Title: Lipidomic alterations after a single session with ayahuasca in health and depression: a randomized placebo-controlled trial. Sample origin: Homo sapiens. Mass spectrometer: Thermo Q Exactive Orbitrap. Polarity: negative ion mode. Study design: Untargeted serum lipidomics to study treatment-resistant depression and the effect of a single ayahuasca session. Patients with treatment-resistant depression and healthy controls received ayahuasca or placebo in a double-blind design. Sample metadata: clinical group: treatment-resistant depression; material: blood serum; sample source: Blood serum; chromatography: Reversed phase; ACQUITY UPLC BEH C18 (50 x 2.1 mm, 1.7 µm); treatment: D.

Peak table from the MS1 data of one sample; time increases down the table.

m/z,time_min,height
216.0044,10.63,2.7e5
209.9343,10.63,2.2e5
290.8834,10.64,3.3e5
447.3332,10.64,3.2e5
675.3476,10.64,2.9e5
328.8848,10.64,2.7e5
592.9215,10.64,2.2e5
830.5484,10.64,2.1e5
711.3040,10.65,3.5e5
372.8863,10.65,3.2e5
661.5254,10.65,3.0e5
334.9928,10.65,3.0e5
275.0263,10.65,2.4e5
330.9470,10.65,2.4e5
569.3549,10.65,2.1e5
709.3455,10.65,2.1e5
359.2080,10.65,2.0e5
285.2073,10.65,1.9e5
612.3669,10.66,3.7e5
485.3073,10.66,3.4e5
183.1026,10.66,3.1e5
472.9170,10.66,3.1e5
639.2644,10.66,3.1e5
926.6318,10.66,2.3e5
275.9713,10.66,2.2e5
768.3159,10.66,2.1e5
216.9944,10.69,3.6e5
376.8914,10.69,3.0e5
478.9861,10.69,2.4e5
320.9973,10.69,2.0e5
156.0013,10.70,2.6e5
445.2434,10.70,2.0e5
341.1962,10.71,3.0e5
203.9827,10.71,2.4e5
510.3540,10.71,2.3e5
750.3336,10.71,1.7e5
715.3954,10.72,2.4e5
354.9256,10.72,2.3e5
141.0616,10.72,2.3e5
301.1298,10.72,2.0e5
380.0328,10.73,3.2e5
202.9970,10.73,2.9e5
621.4736,10.73,2.2e5
874.3045,10.75,3.3e5
325.3113,10.76,2.7e5
572.8230,10.76,2.4e5
437.2763,10.76,2.3e5
125.0431,10.76,2.3e5
415.1975,10.76,2.2e5
621.0014,10.77,3.1e5
487.2904,10.77,2.7e5
407.2831,10.77,2.6e5
182.9886,10.77,2.5e5
512.8558,10.77,2.4e5
437.0258,10.77,2.3e5
375.1663,10.77,2.1e5
304.9643,10.77,2.0e5
378.9851,10.77,1.9e5
217.0882,10.78,2.6e5
224.9930,10.78,2.6e5
257.0519,10.78,2.5e5
156.9984,10.78,2.5e5
287.1864,10.78,1.7e5
464.0159,10.79,3.5e5
839.3261,10.79,3.4e5
561.3264,10.79,2.4e5
216.9197,10.79,2.2e5
195.9331,10.79,2.2e5
317.0187,10.79,1.6e5
172.1424,10.81,3.0e5
397.9309,10.81,2.7e5
239.1286,10.81,2.6e5
271.2280,10.81,2.0e5
318.0369,10.82,3.7e5
275.0264,10.82,2.7e5
183.0330,10.82,2.5e5
373.0106,10.82,2.4e5
264.1608,10.82,2.1e5
338.2395,10.82,2.0e5
759.3481,10.82,2.0e5
492.9621,10.83,3.6e5
328.9590,10.83,3.3e5
300.0808,10.83,2.8e5
289.1296,10.83,2.0e5
301.0107,10.84,2.7e5
327.1450,10.84,2.4e5
198.9756,10.84,1.9e5
639.2643,10.84,1.9e5
332.8838,10.84,1.7e5
483.0014,10.85,3.3e5
224.0234,10.85,3.1e5
151.0400,10.85,2.2e5
341.2332,10.85,2.1e5
104.3034,10.85,1.7e5
211.1339,10.86,2.0e5
679.5515,10.88,3.6e5
297.0081,10.88,3.4e5
531.2842,10.88,3.4e5
280.9792,10.88,3.1e5
745.7076,10.88,3.1e5
494.5027,10.88,3.0e5
440.9497,10.88,2.9e5
399.2030,10.89,2.3e5
651.2462,10.89,2.0e5
252.9787,10.90,2.7e5
334.9384,10.90,2.4e5
270.2523,10.90,2.4e5
456.9348,10.90,2.3e5
301.0778,10.90,2.1e5
791.7492,10.91,3.1e5
605.4627,10.91,3.1e5
203.9999,10.91,2.6e5
689.6820,10.91,2.3e5
315.1811,10.91,2.3e5
313.1295,10.91,2.2e5
402.9989,10.91,2.0e5
202.0295,10.92,3.7e5
508.5182,10.92,3.2e5
403.2338,10.92,2.7e5
661.5260,10.92,2.5e5
549.3650,10.94,3.0e5
358.9619,10.94,2.9e5
529.4627,10.94,2.7e5
403.1969,10.94,2.7e5
287.0447,10.95,3.1e5
125.0431,10.95,2.8e5
438.9791,10.95,2.6e5
670.5737,10.95,2.2e5
503.2863,10.95,2.2e5
397.9309,10.95,1.8e5
759.4033,10.96,3.6e5
203.9907,10.96,2.5e5
429.2494,10.96,2.2e5
748.7268,10.96,2.1e5
517.3015,10.97,2.7e5
183.1026,10.98,2.7e5
473.2804,10.98,2.6e5
135.0451,10.98,2.3e5
461.2398,10.99,2.3e5
391.1973,10.99,1.9e5
276.9588,11.01,3.6e5
101.0608,11.01,3.2e5
291.0075,11.01,3.0e5
285.2711,11.01,2.4e5
287.1140,11.01,1.9e5
925.8105,11.02,3.1e5
303.1450,11.02,2.5e5
224.9929,11.02,2.0e5
853.5350,11.02,1.7e5
312.9732,11.03,2.6e5
615.2693,11.03,2.0e5
521.5301,11.03,1.8e5
789.7700,11.04,3.7e5
447.2713,11.04,2.3e5
389.0767,11.04,2.1e5
375.2388,11.04,2.0e5
417.3227,11.04,2.0e5
213.0155,11.04,2.0e5
419.2284,11.05,2.1e5
287.1499,11.05,1.8e5
333.1920,11.07,2.4e5
837.5588,11.07,2.2e5
617.3234,11.07,2.0e5
280.9791,11.08,3.2e5
550.5653,11.08,3.1e5
415.1974,11.08,2.8e5
300.0809,11.08,2.6e5
347.1713,11.08,2.4e5
173.0042,11.08,2.4e5
285.1346,11.08,2.4e5
457.2449,11.08,2.4e5
543.2298,11.08,2.2e5
403.2700,11.08,2.2e5
890.5157,11.08,2.2e5
405.2131,11.08,2.2e5
298.2467,11.08,2.2e5
521.2376,11.08,2.1e5
206.9944,11.08,1.9e5
225.1132,11.09,2.7e5
853.5334,11.09,1.8e5
226.1450,11.10,2.9e5
422.3023,11.10,2.1e5
717.5909,11.10,2.0e5
313.1297,11.10,1.9e5
889.5119,11.11,3.2e5
464.0157,11.11,2.9e5
565.3780,11.11,2.4e5
264.1606,11.11,2.4e5
198.9756,11.11,2.0e5
1042.5295,11.13,3.6e5
492.9622,11.13,3.3e5
621.0013,11.13,2.2e5
702.5963,11.14,2.7e5
805.6492,11.14,2.6e5
509.3544,11.14,2.6e5
853.5389,11.14,2.4e5
182.9886,11.14,2.3e5
469.1576,11.14,1.9e5
1005.5538,11.15,2.6e5
257.0519,11.15,2.6e5
329.2335,11.15,2.3e5
483.0010,11.15,1.9e5
1066.5488,11.16,3.4e5
962.5543,11.16,3.3e5
591.3188,11.16,3.2e5
1003.6066,11.16,3.2e5
951.5643,11.16,3.0e5
327.1908,11.16,2.4e5
401.1817,11.16,2.3e5
396.9830,11.16,2.2e5
627.3422,11.16,2.2e5
216.9177,11.16,1.9e5
977.9224,11.17,2.5e5
387.1660,11.18,2.7e5
141.0615,11.18,2.2e5
925.5774,11.20,3.3e5
391.1976,11.20,2.0e5
910.5656,11.20,1.8e5
479.4836,11.21,3.3e5
443.2289,11.21,2.2e5
266.1516,11.21,1.9e5
881.6214,11.22,3.6e5
661.5494,11.22,2.3e5
1075.5929,11.23,3.7e5
173.0041,11.23,2.3e5
643.5550,11.24,2.9e5
399.2388,11.24,2.9e5
369.1271,11.24,2.1e5
801.5528,11.26,3.0e5
285.2709,11.26,2.7e5
419.2653,11.26,2.6e5
882.6242,11.26,2.0e5
140.9723,11.26,1.9e5
926.5788,11.27,2.9e5
800.5561,11.27,2.4e5
802.8103,11.28,3.6e5
358.9618,11.28,3.0e5
897.6390,11.28,2.8e5
873.5885,11.28,2.5e5
377.9668,11.28,2.5e5
457.2805,11.28,2.0e5
844.8573,11.28,1.9e5
212.1292,11.28,1.7e5
369.2648,11.29,1.8e5
509.3519,11.29,1.8e5
871.5921,11.30,3.2e5
365.1375,11.30,3.0e5
859.6181,11.30,2.6e5
501.2709,11.30,2.2e5
989.5731,11.30,1.7e5
469.0292,11.32,3.5e5
850.6326,11.32,3.2e5
448.9971,11.32,2.6e5
999.8634,11.32,2.4e5
461.2759,11.32,1.8e5
320.1098,11.32,1.8e5
473.2781,11.33,3.2e5
531.2822,11.33,2.9e5
487.2553,11.33,2.3e5
144.1110,11.33,2.1e5
261.1345,11.33,1.7e5
141.0226,11.34,3.6e5
170.9111,11.34,2.0e5
457.2449,11.35,2.6e5
198.9756,11.35,2.4e5
756.5693,11.35,2.3e5
281.1747,11.35,2.2e5
165.0668,11.35,1.5e5
325.2006,11.35,1.5e5
843.8543,11.36,3.6e5
287.0448,11.36,3.0e5
549.5250,11.36,2.5e5
355.2853,11.36,1.9e5
340.2938,11.36,1.8e5
267.1237,11.36,1.7e5
217.0130,11.38,3.5e5
306.0266,11.38,3.0e5
159.1026,11.39,2.0e5
343.1400,11.40,2.0e5
355.1762,11.41,2.0e5
137.0607,11.41,1.9e5
280.9791,11.42,3.3e5
465.9868,11.42,2.1e5
495.2250,11.42,1.8e5
885.9003,11.44,2.8e5
173.0041,11.44,2.7e5
422.3019,11.44,2.7e5
670.5743,11.44,2.2e5
409.3318,11.44,1.6e5
574.9646,11.45,3.1e5
126.9050,11.45,2.2e5
108.9965,11.45,2.1e5
361.0426,11.45,1.7e5
203.9825,11.45,1.6e5
257.0519,11.46,2.4e5
519.2407,11.46,1.7e5
217.0140,11.47,3.7e5
847.6525,11.48,2.6e5
194.9886,11.48,2.3e5
117.0558,11.48,2.0e5
291.1448,11.48,1.7e5
264.1607,11.50,2.3e5
355.2127,11.50,1.9e5
371.2802,11.50,1.9e5
341.1605,11.50,1.8e5
437.1950,11.50,1.7e5
145.0869,11.50,1.5e5
718.7523,11.51,3.3e5
141.0112,11.51,3.1e5
419.2400,11.51,2.6e5
211.0977,11.51,2.2e5
687.5713,11.51,2.0e5
351.1216,11.51,1.9e5
141.0615,11.51,1.5e5
139.0764,11.52,2.2e5
214.1531,11.52,2.1e5
335.1266,11.52,1.6e5
216.9944,11.53,3.3e5
202.9969,11.53,2.2e5
141.0124,11.53,2.0e5
356.9750,11.53,1.5e5
319.1398,11.55,2.2e5
144.1111,11.55,2.1e5
321.1112,11.55,1.9e5
848.6541,11.55,1.9e5
563.5768,11.55,1.9e5
353.3061,11.55,1.8e5
357.2282,11.55,1.7e5
494.2245,11.55,1.5e5
717.7487,11.56,3.3e5
199.0527,11.56,2.0e5
217.0886,11.56,1.6e5
214.1894,11.56,1.5e5
515.3001,11.57,2.8e5
112.0768,11.57,2.3e5
341.2229,11.57,1.7e5
385.2594,11.57,1.5e5
745.7808,11.58,2.6e5
269.1030,11.58,2.0e5
329.1972,11.58,1.9e5
224.0232,11.58,1.9e5
131.0712,11.58,1.6e5
217.0135,11.59,3.6e5
495.4419,11.59,2.0e5
241.0712,11.59,1.9e5
668.6022,11.59,1.7e5
643.5545,11.60,2.8e5
150.0018,11.60,2.1e5
381.1685,11.60,1.5e5
759.7954,11.62,3.5e5
351.2518,11.62,2.5e5
231.0874,11.62,2.3e5
577.5927,11.62,2.0e5
371.2439,11.62,1.7e5
391.2336,11.62,1.5e5
397.2234,11.63,1.6e5
459.2238,11.64,2.3e5
195.1027,11.64,2.2e5
429.2853,11.64,1.7e5
531.3172,11.65,2.9e5
483.1734,11.65,2.3e5
187.0612,11.65,2.1e5
341.2065,11.65,2.1e5
591.6083,11.65,2.1e5
208.0155,11.65,2.1e5
465.9868,11.65,2.0e5
540.3469,11.65,1.8e5
353.1990,11.65,1.7e5
473.2826,11.66,3.5e5
443.2286,11.66,2.7e5
787.8273,11.66,2.6e5
475.1747,11.66,2.5e5
489.1909,11.66,2.3e5
413.2544,11.66,1.9e5
545.3330,11.66,1.6e5
473.2389,11.68,3.2e5
519.1491,11.68,2.3e5
669.2952,11.68,2.2e5
313.2748,11.68,2.2e5
383.3168,11.68,2.0e5
317.1243,11.68,2.0e5
110.9758,11.68,1.9e5
166.0873,11.69,2.0e5
281.1743,11.69,2.0e5
353.3062,11.69,2.0e5
291.1451,11.69,1.8e5
369.1917,11.69,1.8e5
209.0671,11.70,3.0e5
137.0608,11.70,2.3e5
387.2390,11.70,2.2e5
491.2489,11.70,2.2e5
469.1575,11.70,2.1e5
365.2361,11.70,2.0e5
455.2649,11.70,1.7e5
125.0971,11.71,2.9e5
501.2704,11.71,2.6e5
517.2651,11.71,1.9e5
172.1424,11.72,3.5e5
459.3272,11.72,3.4e5
367.2853,11.72,2.9e5
